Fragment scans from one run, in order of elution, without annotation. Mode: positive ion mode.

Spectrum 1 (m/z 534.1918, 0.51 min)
m/z (Th)	56.9653	70.0656	120.0812	129.1023	166.0865	178.0542	196.0647	204.0333	222.0444	240.0546	351.1028	369.1129	370.1175	387.1238
rel_int	7	8	4	4	5	13	6	4	60	36	5	100	8	7

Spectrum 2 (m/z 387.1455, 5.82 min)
m/z (Th)	57.0152	105.0701	151.1853	369.1345	387.1452
rel_int	4	30	4	100	18

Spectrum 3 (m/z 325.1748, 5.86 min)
m/z (Th)	62.9821	64.9779	75.8867	95.0857	95.1306	99.0439	141.1619	200.0085	202.0172	299.2609	300.1638	307.1648	321.0620	325.1754
rel_int	11	9	6	8	6	6	6	5	6	7	7	10	6	100

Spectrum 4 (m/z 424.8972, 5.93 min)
m/z (Th)	90.9768	112.1358	220.9349	234.8874	288.9220
rel_int	100	3	55	3	37

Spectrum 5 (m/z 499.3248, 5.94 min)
m/z (Th)	90.9768	93.1068	104.1069	115.0367	136.8588	140.0681	158.9647	195.0024	226.9521	260.1439	407.2768	499.3239
rel_int	20	3	22	19	4	14	7	6	5	4	7	100

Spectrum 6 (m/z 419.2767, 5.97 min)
m/z (Th)	85.0287	90.9767	138.1011	141.1399	220.9352	282.9052	300.9164	342.1053	350.8903	419.2772
rel_int	1	16	1	1	4	6	2	1	2	100

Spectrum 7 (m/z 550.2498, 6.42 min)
m/z (Th)	57.9829	85.9037	104.1073	160.8504	167.9796	242.0065	244.1543	337.7858	421.2104	422.2117	482.2618
rel_int	5	5	12	7	42	7	8	6	87	9	100

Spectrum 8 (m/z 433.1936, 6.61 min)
m/z (Th)	62.9821	113.0002	119.0857	347.1968	365.2071	366.2094
rel_int	7	3	7	8	100	11

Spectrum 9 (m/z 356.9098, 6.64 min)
m/z (Th)	90.9767	220.9349	288.9216
rel_int	100	55	18

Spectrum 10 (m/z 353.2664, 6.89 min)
m/z (Th)	52.9464	55.0232	79.0408	80.9480	90.9769	97.1341	103.0755	158.9643	255.7909	296.9849	353.2669
rel_int	3	4	4	23	34	5	9	11	6	4	100

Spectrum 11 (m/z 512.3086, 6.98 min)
m/z (Th)	62.9823	89.0599	124.9376	167.9799	185.9902	451.2562	452.2594	512.3088
rel_int	9	3	12	59	3	100	9	53

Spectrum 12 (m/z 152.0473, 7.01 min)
m/z (Th)	56.0500	58.0656	59.0735	78.9989	87.0042	88.0044	88.0233	89.0020	97.0096	98.0072	100.0144	100.0238	105.0032	106.0148	109.0193	111.0204	115.9641	116.9718	128.0194	133.9749	138.9800	152.0474
rel_int	3	10	19	10	11	100	14	14	73	11	19	6	3	5	4	25	23	4	9	14	11	69

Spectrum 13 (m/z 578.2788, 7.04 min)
m/z (Th)	167.9802	366.7503	370.9057	449.2393	510.2926	557.1868
rel_int	61	7	7	93	100	7

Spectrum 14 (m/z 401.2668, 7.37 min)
m/z (Th)	90.9771	128.9533	129.9879	135.0028	139.1492	184.8893	197.9740	230.1864	401.2667
rel_int	4	4	19	4	4	13	4	4	100

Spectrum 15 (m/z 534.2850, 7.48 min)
m/z (Th)	90.9766	105.0701	106.0733	119.0494	219.7886	249.1119	353.3045
rel_int	4	100	4	13	3	15	3

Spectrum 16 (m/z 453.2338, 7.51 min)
m/z (Th)	58.9046	62.9823	90.9767	124.9374	156.9641	323.1969	385.1650	393.3024	421.2105	453.2364
rel_int	5	38	22	8	23	6	8	5	70	100

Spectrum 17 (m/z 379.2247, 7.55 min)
m/z (Th)	64.0157	90.9767	107.9670	174.9393	184.8891	197.1554	207.1148	263.1464	379.2242
rel_int	8	40	18	8	43	7	7	8	100

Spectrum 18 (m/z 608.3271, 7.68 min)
m/z (Th)	62.9822	167.9800	479.2876	480.2909	540.3403	541.3430
rel_int	3	61	100	6	92	13

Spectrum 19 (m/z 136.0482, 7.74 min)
m/z (Th)	51.9912	68.9712	71.0295	71.9027	72.0281	91.0544	93.0701	119.0359	136.0484
rel_int	6	7	22	8	8	10	9	10	100

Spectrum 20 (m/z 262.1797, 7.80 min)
m/z (Th)	57.0704	58.0657	80.9483	90.9768	262.1803
rel_int	7	24	6	69	100

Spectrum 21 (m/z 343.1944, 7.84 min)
m/z (Th)	56.0184	61.9798	80.9477	105.0339	106.9196	140.0683	162.9075	163.0753	184.0737	200.8426	331.9512	335.9561	343.1918
rel_int	3	3	4	6	4	7	5	16	5	3	4	4	100

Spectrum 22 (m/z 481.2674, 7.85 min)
m/z (Th)	62.9822	109.8565	112.9996	124.9378	156.9641	174.7953	239.8989	339.6660	348.3134	449.2422	450.2401	481.2671
rel_int	31	4	5	8	28	6	5	5	5	71	11	100

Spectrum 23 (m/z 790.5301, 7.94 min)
m/z (Th)	81.0701	86.0966	97.1013	120.9663	146.9821	164.0087	184.0737	185.0773	186.0771	236.8175	246.2775	401.2323	541.2125	606.3701	649.5124	675.0812
rel_int	4	18	4	19	11	26	100	10	7	5	5	5	6	6	7	5

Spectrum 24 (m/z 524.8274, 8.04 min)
m/z (Th)	86.8929	90.9768	93.0293	151.1979	184.8893	252.8754	320.8640
rel_int	6	9	5	6	100	54	30

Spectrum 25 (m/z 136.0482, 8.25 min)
m/z (Th)	71.0296	92.0895	119.0354	136.0484
rel_int	16	14	15	100

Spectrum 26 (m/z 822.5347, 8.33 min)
m/z (Th)	71.0858	78.1051	85.1172	86.0966	124.9374	146.9818	153.1423	162.9564	164.1579	167.9804	175.9953	184.0735	243.1989	302.7103	363.9818	582.3489	616.1395	639.5387
rel_int	4	3	4	41	7	50	4	7	4	7	3	100	4	4	4	4	4	5
